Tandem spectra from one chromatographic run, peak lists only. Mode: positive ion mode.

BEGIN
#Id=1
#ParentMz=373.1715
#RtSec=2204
MZ         abundance
=====================
171.104    0.17
202.068    0.65
203.074    0.14
204.063    0.20
204.078    0.03
205.070    0.15
206.075    0.03
281.119    0.05
295.134    0.05
325.170    0.06
341.205    0.08
358.149    0.42
359.153    0.05
373.174    1.00
END

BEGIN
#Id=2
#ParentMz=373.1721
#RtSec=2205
MZ         abundance
=====================
170.096    0.03
171.104    0.17
202.068    0.64
203.074    0.11
204.063    0.14
205.070    0.10
206.075    0.02
281.120    0.05
295.135    0.03
325.170    0.06
341.204    0.07
358.150    0.43
359.153    0.06
373.174    1.00
END

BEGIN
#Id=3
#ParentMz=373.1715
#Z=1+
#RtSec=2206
MZ         abundance
=====================
170.096    0.06
171.104    0.35
202.068    1.00
203.074    0.12
204.062    0.07
205.071    0.10
281.120    0.24
295.135    0.16
310.146    0.14
325.170    0.21
341.205    0.05
358.150    0.58
359.153    0.08
373.174    0.42
END

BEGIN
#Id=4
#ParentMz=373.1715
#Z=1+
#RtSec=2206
MZ         abundance
=====================
171.104    0.27
202.068    1.00
203.075    0.15
204.062    0.12
204.080    0.06
205.071    0.13
281.119    0.16
295.135    0.10
310.146    0.12
325.170    0.17
341.204    0.07
358.150    0.62
359.153    0.06
373.174    0.81
END

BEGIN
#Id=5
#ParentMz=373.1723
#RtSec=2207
MZ         abundance
=====================
170.096    0.03
171.104    0.18
202.068    0.69
203.073    0.09
204.063    0.11
205.070    0.07
281.119    0.07
295.135    0.05
310.147    0.03
325.170    0.09
341.204    0.04
358.150    0.49
359.152    0.06
373.174    1.00
END

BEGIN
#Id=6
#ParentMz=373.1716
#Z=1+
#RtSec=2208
MZ         abundance
=====================
170.096    0.06
171.104    0.34
202.068    1.00
203.073    0.10
204.062    0.05
205.071    0.07
281.120    0.21
295.135    0.13
310.146    0.14
325.170    0.18
341.205    0.04
358.150    0.67
359.153    0.07
373.174    0.56
END

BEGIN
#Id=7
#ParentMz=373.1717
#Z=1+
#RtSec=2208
MZ         abundance
=====================
170.096    0.07
171.104    0.32
202.068    1.00
203.074    0.10
204.063    0.10
205.071    0.10
281.120    0.20
295.136    0.09
310.146    0.09
325.169    0.18
341.204    0.11
358.150    0.68
359.153    0.09
373.174    0.78
END

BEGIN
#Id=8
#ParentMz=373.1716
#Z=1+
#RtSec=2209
MZ         abundance
=====================
170.096    0.06
171.104    0.30
202.068    1.00
203.073    0.09
204.063    0.08
205.070    0.06
281.120    0.21
295.135    0.10
310.147    0.09
325.170    0.18
341.204    0.04
358.150    0.66
359.153    0.08
373.173    0.73
END

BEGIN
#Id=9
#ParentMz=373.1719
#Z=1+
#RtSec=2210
MZ         abundance
=====================
170.096    0.06
171.104    0.35
202.068    1.00
203.073    0.11
204.064    0.06
205.071    0.05
281.120    0.21
295.135    0.11
310.146    0.10
325.170    0.16
358.150    0.68
359.152    0.10
373.173    0.66
END

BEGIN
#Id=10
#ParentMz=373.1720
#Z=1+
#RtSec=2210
MZ         abundance
=====================
171.104    0.36
202.068    1.00
203.073    0.09
204.063    0.03
205.071    0.10
281.120    0.21
295.136    0.12
310.146    0.10
325.170    0.17
358.150    0.72
359.152    0.09
373.173    0.65
END

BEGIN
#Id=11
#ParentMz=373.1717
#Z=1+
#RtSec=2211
MZ         abundance
=====================
170.096    0.06
171.104    0.32
202.068    1.00
203.073    0.09
204.062    0.05
205.070    0.06
281.120    0.21
295.135    0.11
310.147    0.12
325.170    0.18
341.204    0.04
358.150    0.64
359.153    0.10
373.174    0.73
END

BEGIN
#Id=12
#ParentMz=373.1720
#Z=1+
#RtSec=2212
MZ         abundance
=====================
170.096    0.06
171.104    0.31
202.068    1.00
203.073    0.09
204.062    0.06
205.071    0.06
281.120    0.18
295.135    0.12
310.146    0.09
325.170    0.16
341.204    0.03
358.150    0.66
359.153    0.08
373.173    0.70
END

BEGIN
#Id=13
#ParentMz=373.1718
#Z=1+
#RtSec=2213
MZ         abundance
=====================
170.096    0.05
171.104    0.34
202.068    1.00
203.072    0.09
204.062    0.06
205.070    0.05
281.120    0.18
295.135    0.11
310.146    0.09
325.170    0.17
341.204    0.03
358.150    0.71
359.153    0.09
373.173    0.77
END

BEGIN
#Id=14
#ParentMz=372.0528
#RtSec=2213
MZ         abundance
=====================
171.104    0.13
188.053    0.09
202.068    1.00
203.075    0.60
204.064    0.26
204.079    0.18
205.070    0.26
206.075    0.06
281.120    0.05
295.135    0.09
323.048    0.05
325.169    0.05
358.150    0.33
372.054    0.07
END

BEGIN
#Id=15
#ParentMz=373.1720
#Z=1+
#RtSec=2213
MZ         abundance
=====================
170.096    0.06
171.104    0.35
202.068    1.00
203.073    0.10
204.062    0.05
205.070    0.04
281.120    0.20
295.135    0.13
310.146    0.11
325.170    0.18
358.150    0.70
359.153    0.09
373.173    0.62
END

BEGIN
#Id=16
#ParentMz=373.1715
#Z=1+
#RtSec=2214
MZ         abundance
=====================
170.096    0.06
171.104    0.33
202.068    1.00
203.072    0.09
204.062    0.04
205.070    0.04
281.120    0.18
295.135    0.11
310.146    0.11
325.170    0.17
358.150    0.67
359.153    0.07
373.173    0.66
END

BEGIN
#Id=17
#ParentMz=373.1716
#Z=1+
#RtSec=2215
MZ         abundance
=====================
170.097    0.04
171.104    0.33
202.068    1.00
203.072    0.07
204.064    0.07
281.119    0.17
295.135    0.12
296.138    0.03
310.146    0.10
325.171    0.15
358.150    0.66
359.153    0.04
373.174    0.78
END

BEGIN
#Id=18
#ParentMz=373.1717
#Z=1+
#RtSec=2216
MZ         abundance
=====================
170.096    0.05
171.104    0.33
202.068    1.00
203.072    0.08
205.071    0.03
281.120    0.21
295.136    0.11
310.146    0.12
325.170    0.19
358.150    0.67
359.153    0.09
373.173    0.63
END

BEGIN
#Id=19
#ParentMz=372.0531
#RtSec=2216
MZ         abundance
=====================
171.104    0.12
188.053    0.09
202.068    1.00
203.075    0.63
204.064    0.24
204.079    0.19
205.070    0.27
206.075    0.06
281.119    0.05
295.135    0.10
323.047    0.05
325.170    0.05
358.150    0.31
372.055    0.05
END

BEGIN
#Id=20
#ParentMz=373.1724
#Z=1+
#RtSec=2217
MZ         abundance
=====================
170.096    0.06
171.104    0.34
202.068    1.00
203.073    0.08
204.063    0.04
205.071    0.04
281.120    0.19
295.136    0.11
310.146    0.09
325.170    0.18
358.150    0.73
359.152    0.10
373.173    0.81
END

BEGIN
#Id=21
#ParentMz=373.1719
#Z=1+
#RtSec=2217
MZ         abundance
=====================
170.096    0.06
171.104    0.35
202.068    1.00
203.073    0.08
204.063    0.04
205.071    0.05
281.120    0.19
295.135    0.12
310.146    0.12
325.169    0.18
341.206    0.04
358.150    0.71
359.152    0.09
373.173    0.67
END

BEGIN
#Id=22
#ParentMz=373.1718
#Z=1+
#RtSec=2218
MZ         abundance
=====================
170.096    0.03
171.104    0.26
202.068    1.00
203.072    0.10
204.064    0.05
205.071    0.05
281.119    0.20
295.136    0.12
310.145    0.10
325.170    0.15
358.150    0.72
359.154    0.09
373.173    0.63
END

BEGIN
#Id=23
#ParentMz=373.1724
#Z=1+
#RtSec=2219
MZ         abundance
=====================
170.096    0.05
171.104    0.36
202.068    1.00
203.072    0.09
204.063    0.05
205.070    0.05
281.120    0.18
295.135    0.10
310.146    0.09
325.170    0.17
358.150    0.74
359.153    0.10
373.173    0.81
END

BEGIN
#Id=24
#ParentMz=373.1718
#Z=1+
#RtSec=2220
MZ         abundance
=====================
170.097    0.04
171.104    0.32
202.068    1.00
203.073    0.09
204.062    0.04
205.070    0.05
281.120    0.19
295.136    0.11
310.146    0.12
325.169    0.16
358.150    0.71
359.152    0.09
373.173    0.74
END

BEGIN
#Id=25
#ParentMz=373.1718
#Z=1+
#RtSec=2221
MZ         abundance
=====================
170.096    0.06
171.104    0.31
202.068    1.00
203.072    0.08
204.063    0.04
205.070    0.04
281.120    0.21
295.135    0.12
310.147    0.11
325.170    0.18
358.150    0.67
359.153    0.09
373.173    0.62
END

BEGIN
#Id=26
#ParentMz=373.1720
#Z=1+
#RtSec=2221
MZ         abundance
=====================
170.096    0.07
171.104    0.34
202.068    1.00
203.072    0.09
204.063    0.06
205.071    0.05
281.120    0.19
295.135    0.12
310.146    0.13
325.170    0.17
341.206    0.03
358.150    0.72
359.152    0.11
373.173    0.71
END

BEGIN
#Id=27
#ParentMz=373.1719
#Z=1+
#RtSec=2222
MZ         abundance
=====================
170.096    0.05
171.104    0.29
202.068    1.00
203.073    0.09
204.062    0.03
205.070    0.05
281.120    0.20
295.135    0.13
296.137    0.03
310.146    0.11
325.170    0.17
358.150    0.65
359.153    0.09
373.173    0.54
END

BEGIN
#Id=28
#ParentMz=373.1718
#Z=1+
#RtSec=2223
MZ         abundance
=====================
170.096    0.05
171.104    0.30
202.068    1.00
203.072    0.09
205.071    0.05
281.120    0.23
295.135    0.13
310.146    0.14
325.169    0.17
341.204    0.04
358.150    0.67
359.153    0.07
373.174    0.54
END

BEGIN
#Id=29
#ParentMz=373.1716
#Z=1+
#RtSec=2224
MZ         abundance
=====================
170.097    0.05
171.104    0.33
202.068    1.00
203.073    0.07
204.063    0.04
205.070    0.03
281.120    0.20
295.135    0.12
310.146    0.13
325.170    0.18
358.150    0.67
359.153    0.09
373.173    0.64
END

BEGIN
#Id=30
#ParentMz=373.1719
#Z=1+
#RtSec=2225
MZ         abundance
=====================
170.096    0.07
171.104    0.35
202.068    1.00
203.073    0.08
204.064    0.05
205.071    0.04
281.120    0.22
295.136    0.11
310.146    0.10
325.170    0.16
358.150    0.66
359.153    0.10
373.173    0.62
END

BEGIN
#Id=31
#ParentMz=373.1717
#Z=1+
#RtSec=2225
MZ         abundance
=====================
170.096    0.07
171.104    0.31
202.068    1.00
203.073    0.09
204.064    0.08
281.119    0.15
295.134    0.12
310.146    0.06
325.169    0.19
358.150    0.73
359.152    0.08
373.173    0.88
END

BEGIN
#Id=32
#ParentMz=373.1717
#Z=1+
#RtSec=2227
MZ         abundance
=====================
170.096    0.06
171.104    0.34
202.068    1.00
203.072    0.07
205.071    0.03
281.120    0.22
295.135    0.12
310.146    0.10
325.170    0.18
358.150    0.76
359.153    0.10
373.173    0.72
END

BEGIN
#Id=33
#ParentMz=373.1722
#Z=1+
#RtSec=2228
MZ         abundance
=====================
170.096    0.05
171.104    0.34
202.068    1.00
203.073    0.09
204.063    0.04
205.071    0.04
281.120    0.18
295.135    0.10
310.146    0.08
325.170    0.15
358.150    0.72
359.152    0.08
373.173    0.73
END

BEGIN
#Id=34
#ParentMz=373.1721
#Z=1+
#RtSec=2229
MZ         abundance
=====================
170.096    0.05
171.104    0.32
202.068    1.00
203.072    0.08
204.064    0.04
205.070    0.04
281.120    0.21
295.135    0.13
310.146    0.12
325.169    0.18
358.150    0.69
359.153    0.09
373.173    0.59
END

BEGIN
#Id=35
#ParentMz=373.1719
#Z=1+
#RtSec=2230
MZ         abundance
=====================
170.096    0.07
171.104    0.31
202.068    1.00
203.074    0.07
205.071    0.04
281.120    0.21
295.135    0.12
310.146    0.11
325.170    0.19
358.150    0.64
359.153    0.09
373.174    0.67
END

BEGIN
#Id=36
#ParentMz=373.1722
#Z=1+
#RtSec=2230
MZ         abundance
=====================
170.096    0.05
171.104    0.33
202.068    1.00
203.072    0.08
204.062    0.03
205.070    0.03
281.120    0.19
295.135    0.11
310.146    0.10
325.170    0.17
358.150    0.71
359.153    0.08
373.173    0.64
END

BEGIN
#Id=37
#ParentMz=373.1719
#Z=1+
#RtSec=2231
MZ         abundance
=====================
170.096    0.07
171.104    0.35
202.068    1.00
203.072    0.08
204.064    0.04
281.120    0.15
295.135    0.10
310.146    0.10
325.170    0.15
341.205    0.03
358.150    0.72
359.153    0.09
373.174    0.74
END

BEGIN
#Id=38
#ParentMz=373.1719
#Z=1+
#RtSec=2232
MZ         abundance
=====================
170.097    0.06
171.104    0.32
202.068    1.00
203.073    0.10
204.063    0.04
205.070    0.05
281.120    0.21
295.136    0.10
310.146    0.13
325.170    0.19
358.150    0.70
359.153    0.08
373.173    0.68
END

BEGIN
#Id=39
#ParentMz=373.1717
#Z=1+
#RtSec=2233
MZ         abundance
=====================
170.096    0.06
171.104    0.30
202.068    1.00
203.073    0.08
204.063    0.05
205.071    0.05
281.120    0.19
295.135    0.13
310.147    0.11
325.170    0.15
341.204    0.04
358.150    0.66
359.152    0.09
373.173    0.62
END

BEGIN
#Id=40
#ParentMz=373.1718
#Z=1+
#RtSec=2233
MZ         abundance
=====================
170.096    0.06
171.104    0.32
202.068    1.00
203.072    0.09
204.062    0.03
205.071    0.04
281.120    0.17
295.135    0.10
310.146    0.09
325.170    0.17
358.150    0.72
359.153    0.09
373.173    0.77
END

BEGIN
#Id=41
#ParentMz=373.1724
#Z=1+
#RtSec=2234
MZ         abundance
=====================
170.096    0.05
171.104    0.31
202.068    1.00
203.073    0.09
204.063    0.06
205.070    0.05
281.120    0.18
295.135    0.11
310.146    0.10
325.170    0.17
358.150    0.70
359.153    0.08
373.173    0.69
END

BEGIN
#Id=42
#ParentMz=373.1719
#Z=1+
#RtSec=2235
MZ         abundance
=====================
170.096    0.06
171.104    0.34
202.068    1.00
203.073    0.10
204.064    0.04
205.070    0.05
281.120    0.19
295.135    0.12
310.147    0.11
325.170    0.18
358.150    0.71
359.153    0.08
373.173    0.73
END

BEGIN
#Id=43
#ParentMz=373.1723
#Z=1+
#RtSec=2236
MZ         abundance
=====================
170.097    0.06
171.104    0.32
202.068    1.00
203.072    0.08
204.065    0.03
205.072    0.05
281.119    0.18
295.136    0.13
310.147    0.09
325.170    0.17
358.150    0.73
359.152    0.09
373.173    0.68
END

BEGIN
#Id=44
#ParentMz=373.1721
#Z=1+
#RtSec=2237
MZ         abundance
=====================
170.096    0.05
171.104    0.33
202.069    1.00
203.073    0.10
204.063    0.06
205.070    0.05
281.120    0.16
295.136    0.08
310.147    0.07
325.170    0.16
358.150    0.73
359.153    0.09
373.174    0.89
END

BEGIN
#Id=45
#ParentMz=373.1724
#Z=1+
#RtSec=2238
MZ         abundance
=====================
170.096    0.06
171.104    0.31
202.068    1.00
203.073    0.09
204.062    0.06
205.071    0.07
281.120    0.18
295.135    0.11
310.146    0.10
325.170    0.17
341.203    0.05
358.150    0.72
359.153    0.08
373.174    0.72
END

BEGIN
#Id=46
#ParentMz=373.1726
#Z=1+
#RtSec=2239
MZ         abundance
=====================
140.106    0.03
170.097    0.06
171.104    0.34
202.068    1.00
203.073    0.08
204.062    0.03
205.071    0.04
281.120    0.24
295.135    0.12
310.146    0.13
325.170    0.18
358.150    0.67
359.153    0.08
373.174    0.50
END

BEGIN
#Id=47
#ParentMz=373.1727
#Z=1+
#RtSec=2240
MZ         abundance
=====================
170.097    0.05
171.104    0.31
202.069    1.00
203.074    0.10
204.065    0.06
205.071    0.05
281.120    0.19
295.135    0.10
310.146    0.11
325.169    0.13
341.203    0.04
358.150    0.67
359.153    0.09
373.174    0.76
END

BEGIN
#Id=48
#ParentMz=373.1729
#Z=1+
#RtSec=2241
MZ         abundance
=====================
170.096    0.05
171.104    0.31
202.068    1.00
203.073    0.09
204.063    0.06
205.071    0.06
281.120    0.15
295.135    0.08
310.146    0.07
325.169    0.15
341.204    0.03
358.150    0.74
359.153    0.09
373.173    0.93
END

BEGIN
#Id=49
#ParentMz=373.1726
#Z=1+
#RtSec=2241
MZ         abundance
=====================
170.097    0.05
171.104    0.34
202.068    1.00
203.074    0.10
204.062    0.06
205.071    0.08
281.120    0.20
295.135    0.13
310.146    0.12
325.170    0.17
341.205    0.06
358.150    0.64
359.153    0.09
373.174    0.72
END

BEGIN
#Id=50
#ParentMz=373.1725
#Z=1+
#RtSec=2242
MZ         abundance
=====================
170.096    0.04
171.104    0.36
202.068    1.00
203.073    0.12
204.064    0.05
205.072    0.06
281.120    0.21
295.135    0.11
310.147    0.10
325.169    0.17
341.205    0.05
358.150    0.67
359.154    0.07
373.174    0.77
END

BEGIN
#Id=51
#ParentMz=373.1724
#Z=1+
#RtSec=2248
MZ         abundance
=====================
170.096    0.08
171.104    0.30
202.069    1.00
203.073    0.13
204.064    0.08
205.072    0.07
281.120    0.19
295.135    0.15
310.146    0.08
325.170    0.17
341.203    0.11
358.150    0.65
359.153    0.10
373.175    0.74
END

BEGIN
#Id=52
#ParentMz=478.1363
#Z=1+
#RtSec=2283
MZ         abundance
=====================
168.081    0.24
169.076    0.11
182.083    0.10
183.092    0.51
184.100    0.44
187.087    0.18
188.053    0.46
200.053    0.32
202.069    0.18
203.076    0.88
214.073    0.19
216.089    0.13
247.053    1.00
248.061    0.19
END

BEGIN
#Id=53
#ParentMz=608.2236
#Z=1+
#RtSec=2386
MZ         abundance
=====================
57.071     0.10
59.991     0.06
116.053    0.22
172.115    0.17
202.068    1.00
203.072    0.06
204.088    0.06
233.033    0.32
295.135    0.09
388.106    0.04
403.129    0.13
END

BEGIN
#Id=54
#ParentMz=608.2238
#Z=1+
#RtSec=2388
MZ         abundance
=====================
57.071     0.11
59.991     0.04
116.053    0.24
172.115    0.18
202.068    1.00
203.072    0.05
204.087    0.07
233.033    0.30
295.135    0.10
370.150    0.03
388.106    0.05
403.129    0.11
END

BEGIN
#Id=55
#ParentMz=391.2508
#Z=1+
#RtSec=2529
MZ         abundance
=====================
197.011    0.18
198.991    0.13
210.990    0.08
213.006    0.30
214.986    0.40
229.001    1.00
230.001    0.07
230.981    0.08
232.996    0.06
247.012    0.09
253.074    0.17
267.089    0.07
269.069    0.11
285.064    0.10
END

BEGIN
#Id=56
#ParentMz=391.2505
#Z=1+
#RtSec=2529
MZ         abundance
=====================
197.011    0.16
198.991    0.09
210.990    0.11
213.006    0.33
214.986    0.36
229.001    1.00
230.002    0.08
230.980    0.07
232.996    0.07
247.012    0.09
253.074    0.17
267.089    0.10
269.068    0.14
285.064    0.12
END

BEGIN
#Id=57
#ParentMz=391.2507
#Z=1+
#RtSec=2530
MZ         abundance
=====================
149.023    0.08
197.011    0.23
198.991    0.13
210.991    0.09
213.006    0.33
214.986    0.41
229.001    1.00
230.001    0.08
232.996    0.09
247.012    0.11
253.074    0.20
267.089    0.09
269.069    0.15
285.064    0.14
END

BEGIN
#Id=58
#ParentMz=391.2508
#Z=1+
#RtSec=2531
MZ         abundance
=====================
197.011    0.20
198.991    0.14
210.990    0.08
213.006    0.32
214.986    0.40
229.001    1.00
230.001    0.08
232.996    0.08
247.012    0.14
253.074    0.18
267.090    0.09
269.069    0.15
283.085    0.07
285.064    0.13
END

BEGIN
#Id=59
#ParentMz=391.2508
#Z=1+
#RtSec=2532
MZ         abundance
=====================
197.012    0.19
198.991    0.12
210.991    0.07
213.006    0.32
214.986    0.38
229.001    1.00
230.001    0.07
232.996    0.08
247.012    0.13
253.074    0.18
267.090    0.11
269.069    0.16
283.084    0.07
285.064    0.13
END

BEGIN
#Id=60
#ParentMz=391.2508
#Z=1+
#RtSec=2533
MZ         abundance
=====================
197.012    0.19
198.991    0.11
210.990    0.08
213.006    0.31
214.986    0.42
229.001    1.00
230.001    0.07
230.981    0.06
247.012    0.10
253.074    0.20
267.089    0.10
269.068    0.12
283.084    0.06
285.064    0.13
END

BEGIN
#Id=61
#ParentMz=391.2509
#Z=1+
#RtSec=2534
MZ         abundance
=====================
197.012    0.20
198.991    0.13
210.991    0.09
213.006    0.33
214.986    0.41
229.001    1.00
230.001    0.06
230.981    0.08
247.012    0.10
253.074    0.19
267.089    0.09
269.069    0.14
283.084    0.06
285.064    0.11
END

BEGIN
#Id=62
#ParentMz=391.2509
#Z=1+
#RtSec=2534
MZ         abundance
=====================
197.012    0.19
198.991    0.13
210.990    0.08
213.006    0.31
214.986    0.39
229.001    1.00
230.002    0.07
232.996    0.07
247.012    0.11
253.074    0.20
267.090    0.10
269.069    0.15
283.084    0.07
285.064    0.13
END

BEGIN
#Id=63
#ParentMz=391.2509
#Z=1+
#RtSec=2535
MZ         abundance
=====================
149.023    0.08
197.012    0.21
198.991    0.12
210.991    0.10
213.006    0.30
214.986    0.44
229.001    1.00
230.001    0.07
230.981    0.07
247.012    0.11
253.074    0.20
267.090    0.09
269.069    0.15
285.064    0.12
END

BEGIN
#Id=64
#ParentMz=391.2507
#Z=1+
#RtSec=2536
MZ         abundance
=====================
149.023    0.10
197.012    0.22
198.991    0.10
210.991    0.13
213.007    0.29
214.986    0.38
229.001    1.00
230.001    0.08
230.981    0.08
247.012    0.08
253.074    0.18
267.090    0.09
269.070    0.13
285.064    0.11
END

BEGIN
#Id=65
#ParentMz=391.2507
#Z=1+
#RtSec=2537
MZ         abundance
=====================
149.023    0.10
197.012    0.19
198.991    0.11
213.006    0.33
214.986    0.42
229.001    1.00
230.002    0.08
232.996    0.09
247.012    0.14
253.074    0.20
267.090    0.11
269.069    0.16
283.084    0.07
285.064    0.14
END

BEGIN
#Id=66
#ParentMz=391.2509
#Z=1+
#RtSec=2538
MZ         abundance
=====================
149.023    0.15
197.012    0.17
198.991    0.12
210.991    0.07
213.007    0.31
214.986    0.40
229.001    1.00
230.002    0.08
232.997    0.08
247.012    0.13
253.074    0.19
267.090    0.11
269.069    0.15
285.064    0.14
END

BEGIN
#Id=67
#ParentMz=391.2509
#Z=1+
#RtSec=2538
MZ         abundance
=====================
149.023    0.17
197.012    0.22
198.991    0.11
210.991    0.10
213.006    0.30
214.986    0.40
229.001    1.00
230.002    0.07
230.981    0.08
247.012    0.08
253.074    0.18
267.089    0.08
269.069    0.12
285.064    0.13
END

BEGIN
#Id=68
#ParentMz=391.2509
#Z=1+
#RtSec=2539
MZ         abundance
=====================
149.023    0.25
197.012    0.22
198.991    0.12
210.991    0.09
213.006    0.31
214.986    0.42
229.001    1.00
230.002    0.08
232.996    0.07
247.012    0.13
253.074    0.18
267.089    0.10
269.069    0.14
285.064    0.14
END

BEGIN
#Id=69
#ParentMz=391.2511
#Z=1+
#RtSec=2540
MZ         abundance
=====================
149.023    0.27
197.012    0.18
198.991    0.13
210.991    0.11
213.006    0.31
214.986    0.39
229.001    1.00
230.980    0.07
247.012    0.08
253.074    0.19
267.089    0.10
269.069    0.14
283.084    0.06
285.064    0.14
END

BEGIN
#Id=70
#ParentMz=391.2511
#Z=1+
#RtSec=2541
MZ         abundance
=====================
149.023    0.30
197.012    0.18
198.991    0.12
210.991    0.12
213.007    0.29
214.986    0.42
229.001    1.00
230.981    0.06
247.012    0.08
253.074    0.18
267.089    0.08
269.069    0.14
283.084    0.07
285.064    0.11
END

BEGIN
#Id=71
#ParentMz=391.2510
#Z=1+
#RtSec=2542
MZ         abundance
=====================
149.023    0.39
197.012    0.22
198.991    0.10
210.991    0.10
213.007    0.32
214.986    0.43
229.001    1.00
230.002    0.08
230.980    0.08
247.012    0.08
253.074    0.17
267.089    0.09
269.069    0.12
285.064    0.12
END

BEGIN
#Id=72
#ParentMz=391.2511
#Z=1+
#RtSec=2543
MZ         abundance
=====================
149.023    0.44
197.012    0.22
198.991    0.13
210.991    0.11
213.006    0.34
214.986    0.43
229.001    1.00
230.002    0.08
230.981    0.08
247.012    0.08
253.074    0.17
267.090    0.08
269.069    0.12
285.064    0.12
END

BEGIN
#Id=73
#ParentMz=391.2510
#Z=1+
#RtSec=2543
MZ         abundance
=====================
149.023    0.39
194.996    0.07
197.012    0.19
198.991    0.13
210.991    0.11
213.006    0.32
214.986    0.38
229.001    1.00
230.980    0.07
247.012    0.07
253.074    0.16
267.090    0.08
269.069    0.13
285.064    0.13
END

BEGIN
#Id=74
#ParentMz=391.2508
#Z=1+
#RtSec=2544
MZ         abundance
=====================
149.023    0.31
197.012    0.23
198.991    0.12
210.990    0.10
213.007    0.31
214.986    0.39
229.001    1.00
230.981    0.09
232.995    0.06
247.012    0.07
253.074    0.19
267.089    0.10
269.069    0.14
285.063    0.12
END

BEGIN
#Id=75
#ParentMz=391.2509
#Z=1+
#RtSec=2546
MZ         abundance
=====================
149.023    0.43
197.012    0.19
198.991    0.12
210.991    0.10
213.006    0.28
214.986    0.39
229.001    1.00
230.002    0.07
247.012    0.11
253.074    0.20
267.089    0.12
269.069    0.15
283.084    0.06
285.064    0.12
END

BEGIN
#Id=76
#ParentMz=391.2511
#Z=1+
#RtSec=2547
MZ         abundance
=====================
149.023    0.44
194.995    0.08
197.012    0.21
198.991    0.12
210.991    0.12
213.007    0.33
214.986    0.47
229.001    1.00
230.002    0.08
247.012    0.09
253.074    0.18
267.089    0.09
269.069    0.14
285.064    0.14
END

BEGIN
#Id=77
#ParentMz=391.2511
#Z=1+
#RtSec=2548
MZ         abundance
=====================
149.023    0.36
197.012    0.19
198.991    0.10
210.991    0.09
213.006    0.33
214.986    0.39
229.001    1.00
230.002    0.07
230.981    0.07
247.012    0.10
253.074    0.17
267.090    0.09
269.069    0.13
285.064    0.13
END

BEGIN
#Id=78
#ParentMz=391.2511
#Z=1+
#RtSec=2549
MZ         abundance
=====================
149.023    0.32
197.012    0.20
198.991    0.14
210.991    0.10
213.006    0.34
214.986    0.43
229.001    1.00
230.001    0.08
230.981    0.07
247.012    0.09
253.074    0.21
267.089    0.10
269.069    0.13
285.064    0.11
END

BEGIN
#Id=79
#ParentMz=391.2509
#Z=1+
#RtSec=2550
MZ         abundance
=====================
149.023    0.33
197.011    0.22
198.991    0.12
210.991    0.09
213.006    0.32
214.986    0.40
229.001    1.00
230.001    0.07
230.981    0.07
247.012    0.11
253.074    0.21
267.090    0.10
269.069    0.16
285.064    0.11
END

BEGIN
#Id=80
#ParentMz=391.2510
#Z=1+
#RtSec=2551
MZ         abundance
=====================
149.023    0.31
197.012    0.19
198.991    0.11
210.990    0.09
213.006    0.33
214.986    0.39
229.001    1.00
230.001    0.07
230.981    0.08
247.012    0.11
253.074    0.20
267.090    0.10
269.069    0.15
285.064    0.15
END

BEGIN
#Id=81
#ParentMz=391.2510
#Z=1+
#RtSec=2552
MZ         abundance
=====================
149.023    0.31
197.012    0.21
198.991    0.12
210.991    0.09
213.006    0.33
214.986    0.41
229.001    1.00
230.002    0.09
232.996    0.08
247.012    0.10
253.074    0.18
267.089    0.09
269.069    0.12
285.064    0.13
END

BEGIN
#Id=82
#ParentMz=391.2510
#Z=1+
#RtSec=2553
MZ         abundance
=====================
149.023    0.27
197.012    0.21
198.991    0.10
210.990    0.08
213.006    0.31
214.985    0.36
229.001    1.00
230.980    0.07
232.997    0.09
247.012    0.11
253.074    0.21
267.090    0.10
269.069    0.16
285.064    0.14
END

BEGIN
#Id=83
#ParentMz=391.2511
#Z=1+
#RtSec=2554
MZ         abundance
=====================
149.023    0.29
197.011    0.20
198.991    0.13
210.991    0.11
213.006    0.31
214.986    0.42
229.001    1.00
230.981    0.07
232.996    0.06
247.012    0.08
253.074    0.18
267.089    0.10
269.069    0.12
285.064    0.11
END

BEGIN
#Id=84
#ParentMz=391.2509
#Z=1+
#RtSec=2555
MZ         abundance
=====================
149.023    0.25
197.012    0.23
198.991    0.14
210.991    0.11
213.007    0.30
214.986    0.43
229.001    1.00
230.001    0.06
230.981    0.08
247.011    0.07
253.074    0.18
267.090    0.07
269.069    0.12
285.064    0.11
END

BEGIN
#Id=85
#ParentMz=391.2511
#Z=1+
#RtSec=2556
MZ         abundance
=====================
149.023    0.23
197.012    0.17
198.991    0.11
210.991    0.08
213.006    0.29
214.986    0.36
229.001    1.00
230.980    0.07
232.996    0.07
247.012    0.11
253.074    0.19
267.090    0.09
269.069    0.16
285.064    0.13
END

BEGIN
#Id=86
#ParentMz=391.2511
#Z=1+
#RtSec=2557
MZ         abundance
=====================
149.023    0.21
197.012    0.20
198.991    0.12
210.991    0.08
213.006    0.34
214.986    0.39
229.001    1.00
230.981    0.07
232.996    0.08
247.012    0.10
253.074    0.18
267.090    0.09
269.069    0.14
285.064    0.13
END

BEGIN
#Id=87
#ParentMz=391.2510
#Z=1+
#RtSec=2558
MZ         abundance
=====================
149.023    0.20
197.012    0.20
198.991    0.10
210.990    0.09
213.006    0.29
214.986    0.41
229.001    1.00
230.981    0.06
247.012    0.08
253.074    0.18
267.089    0.09
269.069    0.14
283.085    0.06
285.064    0.14
END

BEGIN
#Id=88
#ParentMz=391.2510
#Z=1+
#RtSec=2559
MZ         abundance
=====================
149.023    0.22
197.012    0.20
198.991    0.12
210.991    0.10
213.006    0.30
214.986    0.41
229.001    1.00
230.001    0.08
230.981    0.08
247.011    0.09
253.074    0.18
267.089    0.10
269.069    0.15
285.064    0.10
END

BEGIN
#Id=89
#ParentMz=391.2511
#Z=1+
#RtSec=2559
MZ         abundance
=====================
149.023    0.20
197.012    0.21
198.991    0.13
210.990    0.09
213.006    0.33
214.986    0.42
229.001    1.00
230.001    0.07
247.012    0.10
253.074    0.21
267.090    0.09
269.069    0.15
285.064    0.15
391.251    0.08
END

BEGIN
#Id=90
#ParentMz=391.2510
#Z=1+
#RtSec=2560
MZ         abundance
=====================
149.023    0.18
197.012    0.20
198.991    0.12
210.990    0.10
213.006    0.32
214.986    0.41
229.001    1.00
230.002    0.08
230.981    0.08
247.012    0.10
253.074    0.21
267.090    0.10
269.069    0.13
285.064    0.12
END

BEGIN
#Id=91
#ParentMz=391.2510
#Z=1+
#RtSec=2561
MZ         abundance
=====================
149.023    0.19
197.012    0.22
198.991    0.13
210.990    0.10
213.006    0.31
214.986    0.43
229.001    1.00
230.001    0.08
230.981    0.08
247.012    0.09
253.074    0.20
267.090    0.08
269.069    0.14
285.064    0.12
END

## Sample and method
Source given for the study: environmental samples
Method: carbonyl derivatization
Project: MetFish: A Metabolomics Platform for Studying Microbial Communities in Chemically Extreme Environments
